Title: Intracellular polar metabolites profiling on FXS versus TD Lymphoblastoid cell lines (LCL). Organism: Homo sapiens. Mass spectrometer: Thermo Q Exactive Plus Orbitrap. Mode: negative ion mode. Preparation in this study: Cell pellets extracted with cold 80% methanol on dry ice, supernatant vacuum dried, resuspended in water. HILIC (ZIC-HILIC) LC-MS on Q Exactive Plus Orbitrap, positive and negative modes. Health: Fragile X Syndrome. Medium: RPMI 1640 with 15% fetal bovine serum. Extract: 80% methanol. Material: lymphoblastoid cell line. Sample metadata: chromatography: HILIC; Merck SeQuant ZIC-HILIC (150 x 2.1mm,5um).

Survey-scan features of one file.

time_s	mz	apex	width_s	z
402	89.023	5.7e6	4	-
402	73.028	5.3e5	7	-
402	84.008	5.0e5	9	-
402	149.044	4.5e5	17	-
404	212.023	6.7e5	13	-
404	151.060	5.0e5	13	-
405	180.066	1.0e6	13	1
410	93.033	1.2e6	16	-
413	121.028	6.5e5	51	-
414	170.996	6.1e6	14	1
417	166.053	8.7e5	36	-
418	73.028	4.4e5	6	1
420	94.979	2.0e6	12	-
421	89.023	4.6e6	10	-
421	121.028	6.4e5	6	-
421	84.008	5.7e5	19	-
421	91.029	5.5e5	12	-
421	148.051	4.9e5	9	1
423	157.122	6.1e6	51	-
423	132.056	1.3e6	20	1
423	93.033	1.2e6	32	-
423	145.051	1.0e6	16	-
423	136.050	4.5e5	12	-
427	287.052	1.7e6	14	1
427	111.019	7.1e5	17	-
428	135.029	1.9e7	14	1
428	121.028	6.7e5	7	-
430	323.079	6.6e5	10	1
430	96.968	4.3e5	7	-
431	94.979	1.8e6	20	-
431	167.020	1.1e6	7	-
431	123.044	9.5e5	6	-
436	169.833	1.2e6	13	-
436	167.836	9.2e5	13	-
437	96.968	4.7e6	6	-
437	215.032	2.7e6	12	1
437	197.807	8.5e5	13	-
437	195.810	6.5e5	12	-
437	121.028	6.4e5	10	-
437	171.831	6.2e5	10	-
437	199.804	4.1e5	12	-
439	89.023	4.5e6	14	-
439	167.020	1.7e6	9	1
439	378.098	1.5e6	7	1
440	305.045	9.4e5	12	-
440	245.043	1.0e6	10	1
441	166.835	7.6e5	13	-
443	96.968	1.2e7	6	-
443	162.838	4.7e5	33	-
444	98.965	6.3e6	9	-
444	181.071	2.5e6	12	1
444	92.927	1.7e6	7	-
444	157.036	1.4e6	10	1
444	284.049	4.6e5	10	-
446	217.048	1.6e7	13	1
446	285.046	1.8e6	10	1
446	207.068	4.6e5	12	-
447	128.891	4.8e6	10	-
449	96.968	2.0e7	4	-
449	98.965	7.3e6	4	-
449	94.924	1.5e6	10	-
449	83.024	1.5e6	13	-
449	148.051	6.7e5	7	-
449	131.035	6.0e5	6	-
449	136.050	5.7e5	17	-
449	91.029	4.2e5	10	-
450	106.040	5.9e6	7	-
450	122.035	5.9e5	7	-
452	165.039	1.4e6	12	1
453	123.027	7.8e5	14	-
453	246.057	6.3e5	17	1
453	112.984	4.8e5	26	-
454	96.968	2.9e7	12	1
455	290.088	4.3e5	10	1
457	92.927	2.5e6	16	-
459	128.891	6.7e6	10	1
460	130.888	7.5e6	20	1
460	94.979	1.0e6	12	-
460	118.050	6.7e5	6	-
460	134.882	5.1e5	20	-
460	232.924	5.0e5	21	-
460	130.040	4.3e5	9	-
461	308.099	1.1e6	5	1
461	377.086	4.8e5	10	-
462	162.841	2.3e6	7	-
462	164.839	2.2e6	7	-
462	208.934	1.9e6	6	-
462	210.931	7.7e5	6	-
462	286.912	6.3e5	5	-
462	84.008	6.3e5	33	-
462	155.910	6.0e5	7	-
462	165.836	6.0e5	9	-
462	163.839	5.7e5	9	-
462	157.051	5.5e5	10	-
462	160.841	4.8e5	10	-
462	157.907	4.7e5	7	-
462	312.909	4.2e5	5	1
463	215.032	1.1e7	24	1
463	132.867	1.4e6	62	-
463	134.864	8.5e5	60	-
